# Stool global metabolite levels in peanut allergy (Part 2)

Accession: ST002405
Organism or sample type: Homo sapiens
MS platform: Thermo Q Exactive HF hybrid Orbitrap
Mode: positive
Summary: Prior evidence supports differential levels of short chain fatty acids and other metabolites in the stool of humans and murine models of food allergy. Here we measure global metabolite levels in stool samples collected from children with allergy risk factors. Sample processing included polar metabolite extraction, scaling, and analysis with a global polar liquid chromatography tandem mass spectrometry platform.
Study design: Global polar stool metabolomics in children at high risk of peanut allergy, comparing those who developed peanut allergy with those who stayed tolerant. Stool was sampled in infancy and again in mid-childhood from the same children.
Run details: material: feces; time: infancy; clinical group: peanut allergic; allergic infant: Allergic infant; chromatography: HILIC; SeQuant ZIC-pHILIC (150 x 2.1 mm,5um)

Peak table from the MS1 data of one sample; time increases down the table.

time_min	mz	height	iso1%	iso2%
3.47	189.1234	9.8e4	-	-
3.47	399.3252	9.4e4	-	-
3.50	201.1599	4.4e5	-	-
3.50	392.3173	4.2e5	-	-
3.50	265.1545	4.2e5	18	15
3.50	316.2219	3.5e5	-	-
3.50	337.1747	3.4e5	31	27
3.50	484.3607	2.7e5	44	-
3.50	441.2211	2.4e5	-	-
3.50	384.2241	2.4e5	-	-
3.50	283.1751	2.2e5	-	-
3.50	215.1390	2.1e5	-	-
3.50	304.2115	1.9e5	-	-
3.50	329.2308	1.5e5	-	-
3.50	254.1026	1.5e5	-	-
3.50	309.1553	1.5e5	-	-
3.50	269.1742	1.4e5	-	-
3.50	275.1382	1.2e5	-	-
3.50	401.2052	1.2e5	-	-
3.50	591.5797	1.2e5	-	-
3.50	453.3599	1.1e5	-	-
3.50	151.1235	1.1e5	-	-
3.50	276.1439	1.1e5	-	-
3.50	403.1886	9.4e4	-	-
3.50	433.3324	9.3e4	-	-
3.53	832.5921	4.5e5	-	-
3.53	389.2670	3.2e5	-	-
3.53	389.2700	3.2e5	-	-
3.53	346.2600	3.1e5	-	-
3.53	353.2469	3.1e5	27	-
3.53	408.2805	3.0e5	-	-
3.53	441.2251	3.0e5	-	-
3.53	456.3703	2.6e5	46	-
3.53	362.2523	2.4e5	-	-
3.53	371.2564	2.0e5	-	-
3.53	283.1766	1.9e5	-	-
3.53	320.1670	1.9e5	-	-
3.53	200.1283	1.7e5	-	-
3.53	364.2688	1.6e5	-	-
3.53	469.3554	1.5e5	-	-
3.53	251.1640	1.5e5	-	-
3.53	329.2335	1.4e5	-	-
3.53	308.1338	1.4e5	-	-
3.53	384.2205	1.4e5	-	-
3.53	452.3139	1.4e5	-	-
3.53	237.0723	1.3e5	-	-
3.53	309.2072	1.2e5	-	-
3.53	293.2124	1.2e5	-	-
3.53	346.1697	1.0e5	-	-
3.53	325.2004	9.8e4	-	-
3.53	259.1177	9.4e4	-	-
3.53	369.2257	9.0e4	-	-
3.53	290.1965	8.7e4	-	-
3.57	834.6087	6.1e5	55	-
3.57	218.1390	5.7e5	-	-
3.57	415.1847	4.9e5	-	-
3.57	609.3291	4.3e5	-	-
3.57	817.5820	4.3e5	68	-
3.57	362.2549	3.9e5	-	-
3.57	332.2190	3.6e5	-	-
3.57	332.2167	3.6e5	-	-
3.57	607.3110	3.2e5	34	-
3.57	166.0865	3.2e5	-	-
3.57	456.3665	2.9e5	23	-
3.57	898.5678	2.8e5	-	-
3.57	391.2831	2.5e5	-	-
3.57	617.3285	2.1e5	32	-
3.57	468.2523	2.1e5	-	-
3.57	311.2215	2.0e5	-	-
3.57	201.1125	2.0e5	-	-
3.57	292.2108	2.0e5	-	-
3.57	360.1919	1.9e5	-	-
3.57	262.1643	1.9e5	-	-
3.57	427.2075	1.8e5	-	-
3.57	452.3095	1.7e5	-	-
3.57	328.2223	1.7e5	-	-
3.57	468.3088	1.7e5	-	-
3.57	410.1805	1.7e5	-	-
3.57	327.2151	1.7e5	-	-
3.57	371.2600	1.7e5	-	-
3.57	815.5655	1.6e5	-	-
3.57	293.2102	1.6e5	-	-
3.57	486.3767	1.5e5	-	-
3.57	157.0863	1.5e5	-	-
3.57	469.3508	1.5e5	-	-
3.57	211.1330	1.5e5	-	-
3.57	468.2097	1.4e5	-	-
3.57	639.4550	1.4e5	-	-
3.57	336.1926	1.4e5	-	-
3.57	303.1326	1.4e5	-	-
3.57	269.1756	1.4e5	-	-
3.57	259.1660	1.4e5	-	-
3.57	183.1022	1.3e5	-	-
3.57	271.1651	1.3e5	-	-
3.57	639.4601	1.3e5	-	-
3.57	366.2026	1.2e5	-	-
3.57	255.1591	1.2e5	-	-
3.57	359.2272	1.2e5	-	-
3.57	244.1544	1.2e5	-	-
3.57	440.2986	1.1e5	-	-
3.57	232.1174	1.1e5	-	-
3.57	309.2044	1.1e5	-	-
3.57	333.1345	1.1e5	-	-
3.57	164.0708	1.1e5	-	-
3.57	192.1234	1.1e5	-	-
3.57	450.2684	1.1e5	-	-
3.57	341.1957	1.1e5	-	-
3.57	275.1850	1.0e5	-	-
3.57	275.1599	9.1e4	-	-
3.57	260.1494	9.0e4	-	-
3.57	318.2267	9.0e4	-	-
3.57	347.2407	8.9e4	-	-
3.57	605.2939	8.7e4	-	-
3.60	374.2754	3.3e5	-	-
3.60	209.1175	2.9e5	-	-
3.60	391.2859	2.8e5	-	-
3.60	263.1397	2.4e5	-	-
3.60	261.1810	1.9e5	-	-
3.60	468.2478	1.5e5	-	-
3.60	363.1450	1.5e5	-	-
3.60	484.2437	1.3e5	-	-
3.60	120.0809	1.3e5	-	-
3.63	415.1885	3.5e5	-	-
3.63	149.0601	2.3e5	-	-
3.63	388.1590	2.3e5	-	-
3.63	186.1128	2.3e5	-	-
3.63	227.0915	1.9e5	-	-
3.63	227.1276	1.9e5	-	-
3.63	163.0968	1.7e5	-	-
3.63	120.0813	1.6e5	-	-
3.63	216.1231	1.5e5	-	-
3.63	243.1334	1.5e5	-	-
3.63	144.1023	1.4e5	-	-
3.63	266.1505	1.3e5	-	-
3.63	158.0815	1.2e5	-	-
3.63	468.3048	1.2e5	-	-
3.63	484.2998	1.2e5	-	-
3.63	253.1802	1.1e5	-	-
3.63	231.1333	1.1e5	-	-
3.63	185.1175	1.1e5	-	-
3.63	425.2417	1.0e5	-	-
3.63	225.0756	1.0e5	-	-
3.63	359.2305	9.3e4	-	-
3.66	128.1073	4.3e5	-	-
3.66	192.1598	4.0e5	-	-
3.66	86.0970	3.1e5	-	-
3.66	178.0899	1.5e5	-	-
3.66	188.0744	1.2e5	-	-
3.66	303.1715	9.4e4	-	-
3.69	152.1284	3.9e5	-	-
3.69	185.1287	1.4e5	-	-
3.69	237.1227	8.9e4	-	-
3.72	258.1489	3.8e5	20	-
3.72	373.2753	3.2e5	-	-
3.72	261.1226	8.8e4	-	-
3.74	212.1494	6.3e5	7	-
3.74	388.1619	1.7e5	-	-
3.74	252.1238	1.1e5	-	-
3.76	88.0763	4.1e5	-	-
3.76	146.0605	2.1e5	-	-
3.76	239.1495	1.9e5	-	-
3.79	165.0484	3.8e5	-	-
3.79	131.0707	2.2e5	-	-
3.79	370.1197	1.8e5	-	-
3.79	249.1276	1.1e5	-	-
3.79	179.0642	1.1e5	-	-
3.79	197.0812	1.0e5	-	-
3.79	139.0182	9.1e4	-	-
3.81	118.0867	2.1e5	-	-
3.81	183.0655	2.0e5	-	-
3.81	195.0655	1.6e5	-	-
3.81	116.0710	1.4e5	-	-
3.81	236.0910	1.2e5	-	-
3.83	171.1130	5.7e5	-	-
3.83	142.0866	4.0e5	-	-
3.83	158.0815	9.7e4	-	-
3.85	103.0871	6.4e5	-	-
3.85	156.1022	4.0e5	-	-
3.85	203.1029	2.5e5	-	-
3.85	116.0710	1.6e5	-	-
3.85	123.0446	1.1e5	-	-
3.85	185.1289	1.0e5	-	-
3.85	210.0764	9.7e4	-	-
3.88	152.0170	4.3e5	-	-
3.88	184.0971	1.7e5	-	-
3.88	198.0527	1.2e5	-	-
3.88	195.0589	1.1e5	-	-
3.88	74.0608	1.1e5	-	-
3.88	243.1348	9.6e4	-	-
3.88	238.1081	9.2e4	-	-
3.88	208.1181	9.2e4	-	-
3.88	385.1240	8.9e4	-	-
3.90	318.1922	2.3e5	-	-
3.90	146.9806	2.2e5	-	-
3.90	143.1071	2.2e5	-	-
3.90	137.0601	2.0e5	-	-
3.90	231.1345	2.0e5	-	-
3.90	169.0974	1.9e5	-	-
3.90	181.0498	1.3e5	-	-
3.90	428.1941	1.2e5	-	-
3.90	261.1819	1.1e5	-	-
3.90	72.0815	1.0e5	-	-
3.90	136.0761	8.9e4	-	-
3.92	144.0657	5.1e5	-	-
3.92	100.0941	5.1e5	-	-
3.92	152.1043	2.4e5	-	-
3.92	183.1131	2.2e5	-	-
3.92	218.1030	2.1e5	-	-
3.92	386.1463	1.5e5	-	-
3.92	90.0921	1.2e5	-	-
3.92	146.0814	1.1e5	-	-
3.92	249.1259	1.0e5	-	-
3.92	327.0068	9.6e4	-	-
3.92	193.0975	9.4e4	-	-
3.95	456.1673	2.3e5	35	-
3.95	197.0920	1.1e5	-	-
3.95	338.3426	1.0e5	-	-
3.95	209.1176	1.0e5	-	-
3.95	247.1657	9.7e4	-	-
3.95	266.1497	8.8e4	-	-
3.97	196.0971	4.0e5	-	-
3.97	456.1632	2.5e5	32	-
3.97	381.1719	1.6e5	-	-
3.97	188.0920	1.6e5	-	-
3.97	334.1752	1.4e5	-	-
3.97	264.1445	1.3e5	-	-
3.97	324.1651	1.3e5	-	-
3.97	174.0552	1.3e5	-	-
3.97	201.1234	1.3e5	-	-
3.97	472.3657	1.1e5	-	-
3.97	336.1290	1.0e5	-	-
3.97	170.0926	9.2e4	-	-
3.97	440.1900	9.0e4	-	-
3.97	183.0656	8.8e4	-	-
4.00	100.0397	3.3e5	-	-
4.00	156.1022	2.1e5	-	-
4.00	386.1429	2.1e5	-	-
4.00	428.1897	1.9e5	-	-
4.00	152.0376	1.7e5	-	-
4.00	282.1009	1.3e5	-	-
4.00	266.1222	1.2e5	-	-
4.00	486.3815	1.2e5	-	-
4.00	257.1485	1.1e5	-	-
4.00	209.1537	1.0e5	-	-
4.02	132.1023	4.5e5	-	-
4.02	318.1897	2.4e5	-	-
4.02	177.0662	2.0e5	-	-
4.02	237.1243	1.6e5	-	-
4.02	345.1427	1.4e5	-	-
4.02	472.3623	1.4e5	-	-
4.02	227.1283	1.3e5	-	-
4.02	506.2761	1.3e5	-	-
4.02	104.0531	1.2e5	-	-
4.02	391.0984	9.9e4	-	-
4.05	99.8388	6.3e5	-	-
4.05	236.1844	4.9e5	-	-
4.05	168.1230	4.3e5	-	-
4.05	145.0974	3.5e5	-	-
4.05	194.0815	3.2e5	-	-
4.05	100.0619	2.8e5	-	-
4.05	100.0986	2.1e5	-	-
4.05	181.0974	2.1e5	-	-
4.05	169.0975	2.0e5	-	-
4.05	288.1922	1.9e5	-	-
4.05	264.1426	1.9e5	-	-
4.05	98.0605	1.8e5	-	-
4.05	137.0600	1.6e5	-	-
4.07	100.0653	5.0e5	-	-
4.07	100.0872	4.2e5	-	-
4.07	273.1791	3.2e5	-	-
4.07	218.1022	2.7e5	-	-
4.07	100.0556	2.4e5	-	-
4.07	442.3141	2.3e5	-	-
4.07	183.1131	2.2e5	-	-
4.07	287.0996	9.5e4	-	-
4.09	151.0966	5.5e5	-	-
4.09	200.1407	3.6e5	-	-
4.09	203.1381	3.0e5	-	-
4.09	100.2958	2.7e5	-	-
4.09	327.1790	1.9e5	-	-
4.09	174.0584	1.8e5	-	-
4.09	201.1483	1.7e5	-	-
4.09	159.0637	9.4e4	-	-
4.09	191.0529	8.8e4	-	-
4.12	199.1940	4.4e5	-	-
4.12	211.1075	3.7e5	-	-
4.12	295.1651	2.2e5	-	-
4.12	231.1346	2.0e5	-	-
4.12	194.0813	2.0e5	-	-
4.12	177.0551	1.8e5	-	-
4.12	107.8751	1.8e5	-	-
4.12	96.2215	1.7e5	-	-
4.12	86.3589	1.2e5	-	-
4.14	110.0604	6.2e5	-	-
4.14	199.0926	5.0e5	-	-
4.14	99.8571	3.5e5	-	-
4.14	322.2214	2.8e5	-	-
4.14	291.1382	2.8e5	-	-
4.14	194.0646	9.8e4	-	-
4.17	168.1232	6.0e5	-	-
4.17	151.0969	4.8e5	-	-
4.17	151.0325	3.7e5	-	-
4.17	167.0816	3.6e5	-	-
4.17	200.1417	3.1e5	-	-
4.17	100.0907	2.1e5	-	-
4.17	100.1153	2.0e5	-	-
4.17	299.1116	1.8e5	-	-
4.17	96.2184	1.7e5	-	-
4.17	100.1475	1.2e5	-	-
4.17	96.2204	8.8e4	-	-
4.19	291.1357	4.5e5	-	-
4.19	196.0974	3.0e5	-	-
4.19	354.2832	2.0e5	-	-
4.19	134.0813	1.7e5	-	-
4.19	100.3892	1.4e5	-	-
4.21	100.3141	6.2e5	-	-
4.21	100.0398	6.0e5	-	-
4.21	122.0579	4.5e5	-	-
4.21	99.8394	4.0e5	-	-
4.21	199.0943	3.7e5	-	-
4.21	288.1903	1.7e5	-	-
4.21	77.9411	1.2e5	-	-
4.21	107.8762	1.1e5	-	-
4.21	133.0971	9.5e4	-	-
4.23	181.0974	2.6e5	-	-
4.23	181.0722	2.1e5	-	-
4.23	281.0612	2.0e5	-	-
4.23	197.0445	1.7e5	-	-
4.25	265.1187	6.2e5	-	-
4.25	122.0581	3.0e5	-	-
4.25	194.1040	2.8e5	-	-
4.25	151.0328	2.8e5	-	-
4.25	298.0952	2.5e5	-	-
4.25	273.0960	1.6e5	-	-
4.25	259.1644	1.6e5	-	-
4.25	236.0948	1.6e5	-	-
4.25	274.1751	1.4e5	-	-
4.25	89.1079	1.4e5	-	-
4.27	168.1232	5.4e5	-	-
4.27	130.0865	2.8e5	-	-
4.27	99.8572	2.5e5	-	-
4.27	164.0933	2.0e5	-	-
4.27	237.1224	1.9e5	-	-
4.27	327.1758	1.8e5	-	-
4.27	218.1578	1.7e5	-	-
4.27	591.3195	1.7e5	-	-
4.27	295.0785	1.4e5	-	-
4.27	184.4753	1.2e5	-	-
4.30	141.0380	1.9e5	-	-
4.30	221.1011	1.6e5	-	-
4.30	218.1029	1.6e5	-	-
4.30	203.0909	1.6e5	-	-
4.30	200.0915	1.4e5	-	-
4.30	175.1080	1.3e5	-	-
4.30	287.1590	1.2e5	-	-
4.32	154.0864	6.6e5	-	-
4.32	191.0532	2.5e5	-	-
4.32	133.0976	2.3e5	-	-
4.32	81.0535	2.0e5	-	-
4.32	150.0584	2.0e5	-	-
4.32	204.0864	1.6e5	-	-
4.32	181.0974	1.6e5	-	-
4.32	261.0940	1.3e5	-	-
4.32	169.1166	1.3e5	-	-
4.32	266.1209	1.3e5	-	-
4.32	249.1267	1.2e5	-	-
4.32	322.2235	1.1e5	-	-
4.35	149.0810	2.5e5	-	-
4.35	183.1134	1.7e5	-	-
4.35	385.1246	1.6e5	-	-
4.35	237.1243	1.5e5	-	-
4.35	251.1016	1.4e5	-	-
4.35	295.1666	1.4e5	-	-
4.35	239.1115	1.1e5	-	-
4.35	191.0450	1.0e5	-	-
4.35	164.0708	9.8e4	-	-
4.35	318.2036	8.8e4	-	-
4.37	96.0449	3.0e5	-	-
4.37	128.0710	2.1e5	-	-
4.37	129.0662	2.1e5	-	-
4.37	236.0955	1.4e5	-	-
4.37	180.1594	1.2e5	-	-
4.39	203.1393	4.6e5	-	-
4.39	132.1023	2.9e5	-	-
4.39	74.0971	2.5e5	-	-
4.39	230.1509	2.4e5	-	-
4.39	164.0936	2.1e5	-	-
4.39	180.1023	1.9e5	-	-
4.39	169.0977	1.6e5	-	-
4.39	281.1482	1.4e5	-	-
4.39	273.0979	1.3e5	-	-
4.39	389.1248	1.2e5	-	-
4.39	239.1130	1.1e5	-	-
4.41	323.1613	3.5e5	23	-
4.41	230.1487	1.9e5	-	-
4.41	385.1274	1.3e5	-	-
4.41	381.1756	9.3e4	-	-
4.41	334.1775	9.0e4	-	-
4.43	154.0866	6.0e5	5	-
4.43	111.0557	2.0e5	-	-
